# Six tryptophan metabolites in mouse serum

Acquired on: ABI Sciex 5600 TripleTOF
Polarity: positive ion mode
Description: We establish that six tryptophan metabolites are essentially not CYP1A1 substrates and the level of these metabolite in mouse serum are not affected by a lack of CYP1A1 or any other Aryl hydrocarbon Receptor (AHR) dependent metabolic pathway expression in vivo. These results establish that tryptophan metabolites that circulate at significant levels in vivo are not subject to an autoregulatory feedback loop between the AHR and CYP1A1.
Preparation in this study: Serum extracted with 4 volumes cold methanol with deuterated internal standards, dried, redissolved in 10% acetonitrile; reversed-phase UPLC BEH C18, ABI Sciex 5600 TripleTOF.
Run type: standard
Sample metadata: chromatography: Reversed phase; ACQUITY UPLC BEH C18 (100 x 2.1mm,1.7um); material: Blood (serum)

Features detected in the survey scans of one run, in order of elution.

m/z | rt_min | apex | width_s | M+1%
245.0799 | 6.05 | 1.5e2 | 23 | -
229.1421 | 6.05 | 1.1e2 | 44 | -
253.1773 | 6.05 | 7.9e1 | 28 | -
136.0611 | 6.05 | 7.4e1 | 31 | -
327.0787 | 6.05 | 6.0e1 | 44 | -
241.2526 | 6.05 | 5.1e1 | 34 | -
165.0889 | 6.09 | 8.5e1 | 26 | -
191.0678 | 6.13 | 1.4e2 | 10 | -
293.8556 | 6.13 | 1.4e2 | 119 | -
279.1579 | 6.13 | 9.2e1 | 23 | -
349.0586 | 6.13 | 8.2e1 | 31 | -
307.8627 | 6.13 | 7.4e1 | 16 | -
253.1800 | 6.13 | 6.4e1 | 73 | -
120.9684 | 6.13 | 5.2e1 | 137 | -
141.0916 | 6.13 | 4.8e1 | 26 | -
188.9381 | 6.13 | 4.5e1 | 36 | -
355.0718 | 6.13 | 4.1e1 | 28 | -
209.1151 | 6.17 | 5.6e1 | 52 | -
269.1375 | 6.17 | 4.7e1 | 16 | -
275.1606 | 6.22 | 2.8e2 | 13 | -
185.1139 | 6.22 | 1.9e2 | 23 | -
301.1379 | 6.22 | 8.2e1 | 18 | -
280.0956 | 6.22 | 5.0e1 | 21 | -
69.0130 | 6.22 | 4.4e1 | 39 | -
97.9996 | 6.22 | 4.4e1 | 80 | -
251.1251 | 6.22 | 3.8e1 | 16 | -
481.2619 | 6.26 | 7.9e2 | 10 | -
118.0857 | 6.26 | 5.5e2 | 655 | -
193.0827 | 6.26 | 1.4e2 | 34 | -
303.8846 | 6.26 | 9.0e1 | 34 | -
153.0916 | 6.26 | 5.4e1 | 60 | -
199.1308 | 6.30 | 1.4e2 | 18 | -
115.9382 | 6.30 | 1.0e2 | 18 | -
393.2068 | 6.30 | 9.8e1 | 16 | -
305.1573 | 6.30 | 8.3e1 | 28 | -
221.1544 | 6.30 | 6.4e1 | 28 | -
199.0939 | 6.30 | 4.7e1 | 39 | -
110.0609 | 6.30 | 4.2e1 | 18 | -
113.9418 | 6.30 | 2.8e1 | 18 | -
194.1162 | 6.35 | 4.7e2 | 13 | -
167.1041 | 6.35 | 2.0e2 | 13 | -
234.0963 | 6.35 | 1.4e2 | 18 | -
363.0740 | 6.35 | 1.2e2 | 10 | -
185.0787 | 6.35 | 1.2e2 | 21 | -
186.9809 | 6.35 | 9.4e1 | 23 | -
157.9667 | 6.35 | 8.1e1 | 36 | -
140.9944 | 6.35 | 7.2e1 | 49 | -
80.0492 | 6.35 | 6.5e1 | 31 | -
211.0953 | 6.35 | 6.3e1 | 18 | -
205.0830 | 6.39 | 6.6e1 | 52 | -
273.1695 | 6.39 | 4.5e1 | 31 | -
194.0866 | 6.39 | 4.3e1 | 18 | -
250.1891 | 6.39 | 3.2e1 | 28 | -
167.0714 | 6.43 | 6.1e1 | 18 | -
218.9272 | 6.43 | 4.4e1 | 23 | -
193.1235 | 6.48 | 5.7e1 | 36 | -
251.1648 | 6.48 | 5.7e1 | 36 | -
207.0991 | 6.48 | 5.2e1 | 49 | -
110.9598 | 6.52 | 1.0e2 | 117 | -
279.1196 | 6.52 | 7.9e1 | 21 | -
123.0543 | 6.52 | 7.6e1 | 10 | -
241.1018 | 6.52 | 6.7e1 | 18 | -
142.9606 | 6.52 | 5.9e1 | 34 | -
257.1455 | 6.56 | 2.0e2 | 67 | -
414.2687 | 6.56 | 1.7e2 | 13 | -
258.8853 | 6.56 | 1.5e2 | 21 | -
131.9675 | 6.56 | 1.4e2 | 18 | -
436.3405 | 6.56 | 1.2e2 | 34 | -
223.0950 | 6.56 | 1.1e2 | 18 | -
150.1281 | 6.56 | 1.1e2 | 26 | -
267.1218 | 6.56 | 1.1e2 | 23 | -
351.0997 | 6.56 | 1.1e2 | 34 | -
161.0128 | 6.56 | 8.3e1 | 23 | -
249.1112 | 6.56 | 7.4e1 | 16 | -
125.9637 | 6.56 | 7.4e1 | 39 | -
385.3144 | 6.56 | 7.4e1 | 47 | -
123.0799 | 6.56 | 6.9e1 | 21 | -
169.0865 | 6.56 | 6.9e1 | 26 | -
301.0765 | 6.56 | 6.5e1 | 28 | -
177.0902 | 6.56 | 6.2e1 | 31 | -
139.9634 | 6.56 | 4.4e1 | 28 | -
181.0840 | 6.61 | 7.3e1 | 62 | -
211.1325 | 6.61 | 5.5e1 | 39 | -
185.1147 | 6.65 | 2.8e2 | 10 | -
123.9634 | 6.65 | 6.1e1 | 73 | -
313.8805 | 6.65 | 5.4e1 | 28 | -
280.1022 | 6.69 | 9.2e1 | 31 | -
269.1354 | 6.69 | 8.4e1 | 13 | -
226.9531 | 6.69 | 7.2e1 | 28 | -
329.1579 | 6.69 | 6.9e1 | 31 | -
225.1083 | 6.69 | 6.3e1 | 88 | -
69.0101 | 6.69 | 5.9e1 | 26 | -
139.0759 | 6.69 | 5.2e1 | 41 | -
235.0988 | 6.69 | 5.1e1 | 21 | -
195.0627 | 6.69 | 4.9e1 | 26 | -
87.9426 | 6.69 | 4.1e1 | 39 | -
239.0885 | 6.74 | 3.5e2 | 13 | -
182.1890 | 6.74 | 2.9e2 | 8 | -
313.1435 | 6.74 | 1.6e2 | 150 | -
286.9225 | 6.74 | 1.3e2 | 10 | -
157.0841 | 6.74 | 1.2e2 | 26 | -
292.1041 | 6.74 | 9.9e1 | 26 | -
237.1089 | 6.74 | 9.7e1 | 49 | -
386.1503 | 6.74 | 9.6e1 | 36 | -
209.9411 | 6.74 | 8.5e1 | 26 | -
241.1081 | 6.78 | 1.7e2 | 13 | -
519.1347 | 6.78 | 1.2e2 | 16 | -
62.8663 | 6.78 | 1.2e2 | 23 | -
183.1027 | 6.78 | 1.1e2 | 31 | -
77.3434 | 6.78 | 9.9e1 | 23 | -
359.2066 | 6.78 | 9.4e1 | 13 | -
400.1692 | 6.78 | 7.1e1 | 26 | -
227.0882 | 6.78 | 6.4e1 | 23 | -
69.0450 | 6.78 | 6.2e1 | 96 | -
174.9560 | 6.78 | 4.7e1 | 54 | -
371.1020 | 6.82 | 1.2e2 | 39 | -
132.9641 | 6.87 | 4.2e1 | 16 | -
481.2617 | 6.91 | 7.1e1 | 21 | -
197.0815 | 6.91 | 5.6e1 | 26 | -
256.0768 | 6.91 | 5.1e1 | 18 | -
301.1406 | 6.95 | 1.3e2 | 49 | -
348.8875 | 6.95 | 1.0e2 | 21 | -
56.9645 | 6.95 | 4.7e1 | 60 | -
269.0736 | 6.95 | 4.2e1 | 21 | -
56.0490 | 6.95 | 2.7e1 | 26 | -
279.0941 | 6.99 | 2.4e2 | 18 | -
255.0593 | 6.99 | 2.3e2 | 16 | -
261.1286 | 6.99 | 2.2e2 | 10 | -
249.1844 | 6.99 | 1.5e2 | 98 | -
213.1096 | 6.99 | 1.5e2 | 10 | -
207.1011 | 6.99 | 1.2e2 | 8 | -
363.0763 | 6.99 | 1.1e2 | 18 | -
56.1548 | 6.99 | 9.9e1 | 23 | -
215.1252 | 6.99 | 9.1e1 | 26 | -
223.1311 | 6.99 | 8.0e1 | 36 | -
178.1229 | 6.99 | 7.1e1 | 41 | -
151.1115 | 6.99 | 4.4e1 | 57 | -
182.9864 | 6.99 | 3.6e1 | 26 | -
241.1042 | 7.04 | 2.6e2 | 13 | -
341.0931 | 7.04 | 2.1e2 | 16 | -
56.0116 | 7.04 | 2.1e2 | 132 | -
414.2661 | 7.04 | 1.4e2 | 18 | -
154.9654 | 7.04 | 1.1e2 | 13 | -
137.9637 | 7.04 | 1.1e2 | 39 | -
228.0847 | 7.04 | 1.1e2 | 16 | -
313.1637 | 7.04 | 9.8e1 | 16 | -
221.1157 | 7.04 | 8.2e1 | 49 | -
120.9693 | 7.04 | 7.8e1 | 21 | -
177.0542 | 7.04 | 6.3e1 | 31 | -
101.9639 | 7.04 | 5.6e1 | 49 | -
61.0074 | 7.04 | 5.6e1 | 104 | -
525.2849 | 7.04 | 5.4e1 | 18 | -
67.0213 | 7.04 | 4.5e1 | 78 | -
94.9649 | 7.04 | 4.2e1 | 54 | -
140.9916 | 7.04 | 3.9e1 | 16 | -
130.0857 | 7.04 | 3.6e1 | 23 | -
327.0783 | 7.08 | 8.0e1 | 34 | -
536.1679 | 7.08 | 7.5e1 | 23 | -
136.0613 | 7.12 | 6.9e1 | 67 | -
271.1505 | 7.12 | 6.0e1 | 31 | -
243.1185 | 7.12 | 6.0e1 | 16 | -
331.2072 | 7.12 | 3.9e1 | 18 | -
199.1304 | 7.17 | 6.7e2 | 13 | -
55.0086 | 7.17 | 2.1e2 | 135 | -
309.1265 | 7.17 | 1.0e2 | 18 | -
273.1664 | 7.21 | 3.7e2 | 18 | -
195.1212 | 7.21 | 5.7e1 | 13 | -
138.9733 | 7.21 | 5.4e1 | 10 | -
111.0816 | 7.21 | 4.0e1 | 23 | -
80.0490 | 7.21 | 2.9e1 | 13 | -
229.1404 | 7.25 | 2.0e2 | 23 | -
301.0758 | 7.25 | 5.5e1 | 10 | -
139.1119 | 7.25 | 3.1e1 | 28 | -
289.1261 | 7.30 | 5.8e1 | 31 | -
321.1303 | 7.34 | 1.0e3 | 10 | 18
211.0939 | 7.34 | 1.2e2 | 21 | -
186.9803 | 7.34 | 5.0e1 | 26 | -
197.1160 | 7.34 | 4.7e1 | 21 | -
73.9442 | 7.34 | 4.4e1 | 78 | -
679.5508 | 7.38 | 5.2e2 | 13 | -
199.0935 | 7.38 | 2.8e2 | 18 | -
171.0998 | 7.38 | 1.2e2 | 16 | -
275.8871 | 7.38 | 1.1e2 | 28 | -
125.0952 | 7.38 | 8.0e1 | 39 | -
201.0731 | 7.38 | 7.9e1 | 18 | -
121.0645 | 7.38 | 5.2e1 | 44 | -
253.1021 | 7.38 | 5.1e1 | 21 | -
91.0536 | 7.38 | 4.9e1 | 28 | -
437.2374 | 7.43 | 1.0e2 | 28 | -
69.0127 | 7.43 | 9.8e1 | 41 | -
108.9611 | 7.43 | 9.2e1 | 16 | -
285.8810 | 7.43 | 8.7e1 | 85 | -
87.9239 | 7.43 | 5.3e1 | 67 | -
153.0915 | 7.43 | 3.6e1 | 31 | -
341.0945 | 7.47 | 1.8e2 | 13 | -
114.0910 | 7.47 | 1.6e2 | 16 | -
393.2078 | 7.47 | 1.3e2 | 13 | -
359.2085 | 7.47 | 1.2e2 | 10 | -
348.8887 | 7.47 | 1.1e2 | 13 | -
209.0830 | 7.47 | 1.1e2 | 41 | -
